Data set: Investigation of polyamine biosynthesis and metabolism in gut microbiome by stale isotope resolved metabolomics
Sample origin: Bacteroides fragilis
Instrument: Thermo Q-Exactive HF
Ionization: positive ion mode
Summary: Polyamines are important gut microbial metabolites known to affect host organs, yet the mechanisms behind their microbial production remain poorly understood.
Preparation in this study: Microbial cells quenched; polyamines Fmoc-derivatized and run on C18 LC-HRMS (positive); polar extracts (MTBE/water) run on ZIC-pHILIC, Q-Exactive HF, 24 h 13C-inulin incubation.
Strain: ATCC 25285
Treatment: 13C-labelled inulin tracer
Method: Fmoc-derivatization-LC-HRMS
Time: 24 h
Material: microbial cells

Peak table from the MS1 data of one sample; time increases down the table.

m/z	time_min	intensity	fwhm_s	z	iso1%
223.9290	16.89	2.3e6	15	-	-
151.9498	16.89	2.2e6	33	-	-
215.9935	16.89	1.9e6	14	-	-
249.9816	16.89	1.8e6	14	-	-
148.5025	16.89	1.7e6	12	-	-
163.0458	16.89	1.2e6	16	-	-
137.9975	16.89	1.1e6	12	-	-
272.9975	16.89	1.1e6	7	-	-
105.9634	16.89	8.1e5	20	-	-
130.4920	16.90	6.2e6	5	-	-
127.9893	16.90	4.2e6	6	1	16
175.9806	16.90	2.2e6	14	-	-
153.9486	16.90	1.6e6	26	-	-
162.9845	16.90	1.3e6	13	-	-
123.9550	16.90	1.2e6	23	-	-
309.9483	16.90	9.2e5	11	-	-
109.4793	16.90	8.5e5	20	-	-
139.9988	16.90	8.4e5	7	-	-
145.9856	16.90	8.0e5	21	-	-
149.9529	16.90	3.8e6	31	-	-
208.9550	16.90	3.0e6	16	-	-
167.9635	16.90	1.1e6	19	-	-
109.9790	16.91	4.1e6	21	-	-
104.0086	16.91	9.1e5	7	-	-
146.9804	16.92	7.6e6	27	1	5
179.0608	16.92	2.6e6	17	-	-
121.9581	16.92	2.1e6	29	-	-
118.4845	16.92	1.5e6	22	-	-
138.4969	16.92	1.3e6	15	-	-
143.0327	16.92	1.0e6	4	-	-
164.9814	16.92	8.6e5	10	-	-
138.9978	16.93	1.6e6	13	-	-
83.0382	16.93	1.4e6	8	-	-
259.9333	16.93	1.1e6	17	-	-
127.9893	16.95	5.2e6	4	-	-
255.9375	16.95	3.1e6	18	-	-
89.4659	16.96	3.3e6	13	-	-
257.9344	16.96	1.7e6	20	1	22
97.9918	16.97	7.2e6	4	-	-
162.0535	16.97	1.0e6	15	-	-
106.9923	16.98	3.0e6	6	-	-
263.9876	16.99	1.0e6	22	-	-
127.4897	16.99	9.4e5	15	-	-
196.9619	16.99	8.6e5	26	-	-
143.0330	16.99	1.6e6	9	-	-
132.0038	17.00	1.5e6	34	-	-
171.0346	17.01	6.9e6	17	-	-
110.0204	17.01	5.4e6	9	-	-
123.0406	17.01	3.7e6	3	-	-
235.9927	17.01	1.8e6	16	-	-
173.0303	17.01	1.6e6	19	-	-
117.4844	17.01	9.7e5	14	-	-
113.9640	17.02	6.1e6	9	-	-
182.9025	17.02	4.2e6	33	-	-
144.0368	17.02	1.6e6	21	-	-
127.0449	17.02	1.3e6	22	-	-
221.0170	17.02	1.3e6	22	-	-
224.1282	17.02	1.2e6	37	-	-
208.5058	17.02	8.3e5	9	-	-
127.9893	17.03	5.3e6	4	-	-
131.0114	17.03	1.2e6	10	-	-
117.9839	17.04	1.0e6	17	-	-
89.4659	17.05	3.8e6	10	-	-
179.9904	17.05	2.2e6	43	-	-
98.4711	17.05	1.9e6	26	-	-
107.4763	17.05	1.1e6	4	-	-
106.9924	17.06	4.9e6	4	-	-
138.0342	17.06	2.0e6	26	-	-
78.9977	17.06	1.8e6	8	-	-
104.0090	17.06	1.0e6	4	-	-
150.0143	17.06	1.0e6	45	-	-
121.9664	17.06	8.5e5	137	-	-
84.9603	17.07	6.8e6	8	-	-
104.5074	17.07	2.7e6	12	-	-
196.9978	17.08	2.1e6	20	-	-
154.9075	17.08	1.8e6	42	-	-
136.9945	17.08	8.4e5	27	-	-
172.0015	17.08	2.3e6	36	-	-
201.0815	17.08	1.2e6	15	-	-
143.0333	17.09	1.3e6	13	-	-
89.5073	17.09	1.1e6	21	-	-
167.0129	17.10	7.0e6	4	-	-
82.5377	17.10	5.5e6	8	-	-
84.9603	17.10	4.7e6	2	-	-
94.0456	17.10	3.3e6	8	-	-
171.9930	17.10	1.8e6	31	-	-
198.0010	17.11	6.0e6	71	-	-
110.0204	17.11	5.8e6	4	-	-
250.9559	17.11	1.5e6	49	-	-
328.9457	17.11	1.0e6	31	-	-
127.9893	17.12	4.1e6	6	-	-
143.0461	17.12	1.2e6	13	-	-
143.0463	17.14	1.0e6	4	-	-
157.9952	17.16	8.7e5	15	-	-
159.0063	17.18	5.4e6	37	1	20
106.9923	17.18	4.6e6	5	-	-
125.0027	17.18	1.1e6	26	-	-
97.0081	17.18	1.1e6	12	-	-
116.9767	17.18	1.8e6	27	-	-
157.9962	17.18	8.4e5	14	-	-
144.9823	17.19	8.3e6	18	-	-
110.0204	17.19	7.7e6	6	-	-
101.0795	17.19	1.8e6	27	-	-
89.5073	17.19	1.3e6	24	-	-
162.9960	17.19	1.0e6	21	-	-
183.5096	17.19	1.0e6	4	-	-
102.5359	17.19	8.6e5	2	-	-
127.9893	17.20	3.6e6	3	-	-
242.9317	17.20	9.4e5	40	-	-
143.0462	17.21	9.7e5	18	-	-
127.9894	17.24	3.2e6	13	-	-
130.9666	17.25	1.9e6	54	-	-
173.9105	17.25	9.8e5	37	-	-
128.9510	17.25	8.5e5	69	-	-
143.0441	17.26	1.5e6	6	1	12
106.9924	17.27	4.2e6	3	-	-
155.8999	17.27	8.8e5	24	-	-
82.5377	17.28	4.2e6	13	-	-
247.9434	17.29	2.8e6	46	-	-
101.0795	17.29	1.9e6	33	-	-
99.0142	17.30	1.3e6	40	-	-
118.9842	17.31	3.9e6	8	-	-
111.9687	17.31	9.2e5	51	-	-
141.9587	17.32	3.2e6	75	-	-
131.9744	17.32	1.4e6	59	-	-
84.9603	17.33	3.9e6	8	-	-
110.0204	17.35	6.5e6	14	-	-
102.0343	17.35	4.6e6	4	-	-
138.0343	17.36	1.3e6	31	-	-
97.0081	17.37	1.3e6	7	-	-
182.9853	17.38	3.0e6	48	1	6
125.9865	17.39	8.3e6	13	-	-
154.9903	17.39	6.2e6	33	-	-
122.0195	17.41	1.3e6	3	-	-
97.5148	17.43	1.3e6	40	-	-
118.9842	17.44	2.9e6	8	-	-
158.9614	17.45	2.3e6	178	-	-
127.9894	17.45	2.0e6	13	-	-
84.9603	17.46	3.8e6	5	-	-
159.9692	17.46	1.3e6	79	-	-
88.0237	17.46	1.0e6	84	-	-
338.3418	17.46	9.9e5	2	1	25
106.9924	17.49	3.2e6	21	-	-
97.0081	17.49	1.7e6	8	-	-
122.0195	17.49	1.6e6	11	-	-
89.4659	17.49	1.5e6	14	-	-
82.5377	17.51	3.6e6	9	-	-
110.0204	17.54	4.5e6	4	-	-
102.0342	17.54	3.3e6	4	-	-
110.0207	17.58	3.3e6	3	-	-
118.9842	17.59	2.1e6	6	-	-
84.9603	17.61	3.2e6	6	-	-
97.0081	17.62	2.1e6	4	-	-
162.9985	17.70	9.4e5	155	-	-
207.9854	17.71	2.0e6	181	1	5
118.9842	17.71	1.6e6	21	-	-
127.9894	17.71	1.4e6	11	-	-
99.5316	17.72	8.4e6	8	-	-
125.9865	17.72	6.4e6	7	-	-
110.0204	17.72	3.5e6	8	-	-
143.0436	17.72	8.6e5	5	-	-
90.5264	17.74	7.4e6	4	-	-
97.0081	17.74	2.6e6	9	-	-
139.9822	17.75	1.5e6	157	-	-
101.0800	17.77	1.5e6	2	-	-
84.9603	17.79	3.2e6	2	-	-
97.0081	17.81	2.7e6	8	-	-
106.9923	17.81	2.0e6	5	-	-
148.0185	17.82	7.5e6	3	-	-
125.9865	17.82	5.4e6	9	-	-
84.9603	17.82	3.1e6	3	-	-
84.9603	17.84	3.0e6	2	-	-
78.9977	17.85	2.9e6	44	-	-
130.9666	17.87	1.3e6	6	-	-
127.9893	17.88	1.0e6	10	-	-
84.9603	17.89	3.4e6	7	-	-
90.5264	17.90	5.6e6	5	-	-
99.5316	17.90	5.0e6	6	-	-
148.0186	17.91	6.4e6	5	-	-
82.5377	17.91	2.2e6	7	-	-
138.0342	17.91	8.5e5	12	-	-
106.9923	17.98	2.6e6	14	-	-
99.5316	17.99	4.2e6	3	-	-
90.5264	18.00	5.6e6	8	-	-
84.9603	18.04	3.3e6	5	-	-
98.5125	18.05	6.6e6	2	-	-
125.9865	18.05	4.2e6	3	-	-
78.9977	18.05	2.7e6	6	-	-
101.0796	18.05	1.6e6	4	-	-
125.9864	18.09	4.3e6	2	-	-
98.5125	18.10	6.7e6	7	-	-
148.0185	18.10	6.5e6	20	-	-
99.5316	18.11	4.5e6	11	-	-
97.0081	18.11	3.0e6	17	-	-
82.5377	18.11	2.1e6	16	-	-
127.9894	18.11	9.7e5	90	-	-
101.0795	18.12	1.8e6	4	-	-
106.9923	18.16	2.4e6	16	-	-
84.9603	18.19	3.4e6	13	-	-
78.9977	18.19	2.7e6	5	-	-
101.0795	18.19	1.7e6	13	-	-
90.5264	18.22	4.8e6	9	-	-
121.0651	18.22	1.1e6	92	-	-
78.9977	18.25	2.6e6	2	-	-
97.0083	18.28	2.3e6	5	-	-
78.9977	18.30	2.7e6	4	-	-
125.9864	18.31	4.1e6	4	-	-
90.5264	18.32	4.6e6	5	-	-
78.9978	18.36	2.4e6	5	-	-
148.0186	18.38	6.0e6	23	-	-
125.9865	18.38	3.9e6	3	-	-
78.9977	18.42	2.7e6	7	-	-
82.5377	18.42	1.9e6	3	-	-
106.9923	18.49	2.5e6	17	-	-
82.5377	18.50	2.0e6	6	-	-
130.1592	18.53	1.5e6	21	-	-
98.5125	18.57	4.7e6	6	-	-
84.9603	18.57	3.5e6	9	1	2
78.9977	18.57	2.8e6	15	-	-
101.0795	18.57	1.6e6	5	-	-
90.5264	18.57	4.5e6	3	-	-
125.9865	18.57	4.2e6	6	-	-
99.5316	18.57	4.0e6	12	-	-
125.9865	18.60	3.7e6	4	-	-
84.9603	18.61	3.4e6	11	-	-
97.0081	18.61	2.8e6	3	-	-
90.5264	18.62	3.8e6	8	-	-
90.5265	18.66	4.0e6	3	-	-
113.9642	18.69	3.0e6	5	-	-
106.9924	18.71	2.3e6	11	-	-
97.0081	18.73	2.8e6	7	-	-
125.9865	18.74	3.9e6	6	-	-
78.9977	18.75	2.6e6	11	-	-
90.5264	18.79	7.2e6	3	-	-
125.9865	18.79	4.6e6	6	-	-
98.5125	18.79	4.4e6	6	-	-
82.5377	18.79	2.3e6	34	-	-
79.0185	18.79	1.3e6	12	-	-
148.0186	18.80	6.3e6	5	-	-
99.5316	18.80	5.9e6	11	-	-
118.0866	18.80	2.1e6	131	-	-
121.0650	18.80	1.1e6	28	-	-
113.9641	18.82	3.5e6	4	-	-
84.9603	18.88	3.0e6	7	-	-
106.9923	18.88	1.9e6	4	-	-
113.9640	18.89	3.2e6	4	-	-
121.0650	18.89	9.4e5	4	-	-
148.0185	18.90	6.1e6	5	-	-
98.5125	18.90	3.9e6	6	-	-
97.0081	18.90	3.0e6	10	-	-
78.9977	18.90	2.6e6	6	-	-
90.5264	18.91	5.7e6	7	-	-
125.9864	18.91	4.4e6	2	-	-
78.9977	18.96	2.7e6	3	-	-
97.0081	18.97	3.0e6	6	1	3
125.9864	19.04	4.3e6	4	-	-
97.0081	19.04	3.2e6	5	-	-
90.5264	19.06	6.5e6	15	-	-
99.5316	19.07	6.2e6	13	-	-
125.9865	19.07	4.3e6	6	-	-
97.0081	19.08	2.8e6	2	1	3
79.0185	19.10	1.2e6	9	-	-
82.5377	19.11	2.2e6	4	-	-
101.0795	19.11	1.5e6	12	-	-
84.9603	19.13	3.0e6	17	-	-
125.9865	19.16	4.6e6	10	-	-
79.0185	19.16	1.2e6	5	-	-
148.0186	19.17	6.5e6	19	-	-
113.9640	19.17	3.1e6	15	-	-
78.9977	19.23	2.2e6	2	-	-
106.9924	19.23	1.9e6	22	-	-
82.5377	19.25	2.0e6	5	-	-
97.0081	19.27	3.0e6	8	-	-
78.9977	19.27	2.4e6	7	-	-
148.0186	19.28	5.8e6	4	-	-
99.5316	19.37	5.6e6	25	-	-
125.9864	19.37	4.2e6	3	-	-
98.5125	19.37	3.5e6	18	-	-
113.9640	19.37	2.7e6	6	-	-
102.0343	19.37	8.3e5	14	-	-
121.0650	19.38	8.6e5	4	-	-
97.0081	19.39	3.1e6	7	-	-
78.9977	19.39	2.5e6	12	-	-
101.0795	19.39	1.5e6	9	-	-
125.9865	19.40	4.5e6	5	-	-
84.9603	19.40	2.9e6	22	-	-
97.0083	19.41	2.4e6	5	-	-
79.0185	19.42	1.2e6	19	-	-
113.9640	19.46	2.9e6	5	-	-
130.1592	19.46	1.5e6	16	-	-
82.5377	19.50	2.1e6	14	-	-
101.0795	19.52	1.5e6	9	-	-
90.5264	19.53	5.5e6	14	-	-
125.9865	19.53	4.3e6	8	-	-
84.9604	19.56	3.0e6	6	-	-
106.9923	19.56	1.7e6	5	-	-
101.0795	19.57	1.3e6	4	-	-
130.1592	19.60	1.4e6	7	-	-
127.9894	19.62	8.2e5	26	-	-
90.5264	19.64	5.3e6	4	-	-
99.5316	19.64	4.9e6	20	-	-
148.0186	19.71	5.6e6	5	-	-
90.5264	19.71	5.3e6	3	-	-
125.9865	19.71	4.0e6	3	-	-
98.5125	19.71	2.9e6	7	-	-
78.9977	19.74	2.4e6	6	-	-
121.0651	19.75	9.2e5	21	-	-
84.9603	19.78	3.0e6	8	-	-
98.5125	19.78	2.9e6	9	-	-
78.9977	19.80	2.4e6	3	-	-
113.9640	19.81	2.6e6	8	-	-
88.0237	19.82	1.0e6	35	-	-
148.0186	19.83	5.8e6	11	-	-
125.9865	19.83	4.0e6	11	-	-
118.0866	19.83	2.0e6	16	-	-
82.5377	19.84	2.1e6	20	-	-
84.9603	19.86	3.0e6	8	-	-
79.0185	19.89	1.1e6	15	-	-
90.5264	19.90	4.9e6	12	-	-
97.0081	19.90	3.2e6	7	-	-
130.1592	19.90	1.4e6	8	-	-
88.0237	19.91	9.8e5	8	-	-
113.9641	19.92	2.3e6	4	1	4
84.9603	19.94	3.0e6	4	1	2
78.9977	19.94	2.5e6	4	-	-
